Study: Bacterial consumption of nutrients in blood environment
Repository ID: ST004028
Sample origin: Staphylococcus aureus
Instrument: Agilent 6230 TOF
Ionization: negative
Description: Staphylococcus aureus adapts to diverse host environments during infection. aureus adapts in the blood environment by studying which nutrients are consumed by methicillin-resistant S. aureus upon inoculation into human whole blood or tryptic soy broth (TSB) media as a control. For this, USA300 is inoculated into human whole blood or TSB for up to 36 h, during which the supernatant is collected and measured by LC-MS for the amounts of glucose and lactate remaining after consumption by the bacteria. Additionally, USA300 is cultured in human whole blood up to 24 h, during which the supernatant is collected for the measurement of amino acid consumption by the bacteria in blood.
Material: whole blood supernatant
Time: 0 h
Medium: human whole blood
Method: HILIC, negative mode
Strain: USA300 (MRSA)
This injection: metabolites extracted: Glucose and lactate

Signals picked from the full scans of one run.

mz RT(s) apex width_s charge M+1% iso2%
587.241 173 8.3e3 9 - - -
621.229 174 2.5e4 14 - - -
245.043 174 1.6e4 19 - - -
201.042 174 8.9e3 12 - - -
369.130 174 8.7e3 9 - - -
751.362 174 8.2e3 13 - - -
601.261 174 8.1e3 13 - - -
835.430 174 7.9e3 10 - - -
406.117 174 7.8e3 7 - - -
822.422 174 7.6e3 16 - - -
350.102 174 6.5e3 6 - - -
237.966 175 2.9e4 7 - - -
133.940 175 2.2e4 21 - - -
643.220 175 1.2e4 12 - - -
378.237 175 9.9e3 15 - - -
351.084 175 8.6e3 12 - - -
341.097 175 7.8e3 11 - - -
485.144 175 7.8e3 18 - - -
204.979 175 7.7e3 20 - - -
268.905 175 6.6e3 10 - - -
521.178 175 6.6e3 7 - - -
421.183 175 6.3e3 6 - - -
499.176 176 2.7e4 15 1 29 -
232.935 176 1.4e4 63 - - -
581.213 176 1.1e4 12 - - -
526.263 176 1.0e4 16 - - -
239.947 176 8.9e3 7 - - -
151.873 176 8.6e3 60 - - -
835.425 176 7.0e3 8 - - -
175.029 176 7.0e3 13 - - -
343.113 176 6.8e3 5 - - -
226.042 176 6.7e3 6 - - -
152.989 176 6.2e3 41 - - -
849.440 176 6.2e3 12 - - -
741.190 176 6.2e3 8 - - -
480.307 177 3.3e4 12 1 29 -
250.058 177 3.0e4 14 - - -
311.049 177 2.1e4 16 - - -
157.862 177 1.9e4 79 - - -
598.251 177 1.7e4 11 - - -
389.124 177 1.4e4 23 - - -
193.814 177 7.7e3 64 - - -
199.034 177 7.3e3 26 - - -
600.266 177 6.8e3 11 - - -
190.019 177 6.6e3 22 - - -
757.484 177 6.3e3 38 - - -
454.115 177 6.2e3 9 - - -
500.277 178 3.1e4 10 1 34 20
179.054 178 1.9e4 42 - - -
578.285 178 1.5e4 11 1 34 -
275.072 178 1.3e4 28 - - -
312.058 178 1.2e4 15 - - -
540.266 178 1.2e4 17 - - -
313.048 178 9.9e3 29 - - -
412.881 178 8.4e3 22 - - -
196.924 178 7.3e3 8 - - -
187.012 178 7.2e3 9 - - -
483.167 178 6.3e3 10 - - -
277.071 179 3.9e4 11 - - -
63.992 179 3.4e4 96 - - -
208.942 179 1.9e4 10 - - -
252.059 179 1.4e4 15 - - -
380.099 179 1.2e4 5 - - -
567.283 179 1.1e4 11 1 45 -
251.066 179 1.0e4 12 - - -
411.134 179 9.1e3 10 - - -
265.052 179 8.8e3 23 - - -
499.305 179 6.9e3 76 - - -
551.086 179 6.5e3 11 - - -
293.173 179 6.4e3 41 - - -
283.132 179 6.2e3 28 - - -
453.102 180 3.4e4 13 1 19 -
401.129 180 2.4e4 12 - - -
553.268 180 1.5e4 13 - - -
304.088 180 1.4e4 11 - - -
475.154 180 1.0e4 18 - - -
286.060 180 1.0e4 17 - - -
235.981 180 9.1e3 8 - - -
353.141 180 8.6e3 10 - - -
353.208 180 8.3e3 44 - - -
290.075 180 8.0e3 11 - - -
511.060 180 7.7e3 6 - - -
449.069 180 7.5e3 9 - - -
576.268 181 1.7e4 13 1 41 -
539.255 181 1.3e4 12 - - -
394.109 181 1.1e4 4 - - -
211.934 181 1.1e4 11 - - -
554.274 181 8.8e3 15 - - -
258.071 181 8.6e3 6 - - -
695.330 181 7.7e3 21 - - -
402.126 181 6.8e3 13 - - -
314.166 181 6.7e3 21 - - -
214.079 181 6.2e3 7 - - -
107.992 182 2.4e4 86 - - -
263.057 182 1.3e4 10 - - -
156.865 182 1.2e4 74 - - -
1025.668 182 9.1e3 41 1 76 -
536.246 182 7.9e3 10 - - -
455.183 182 7.1e3 13 - - -
511.118 182 6.9e3 6 - - -
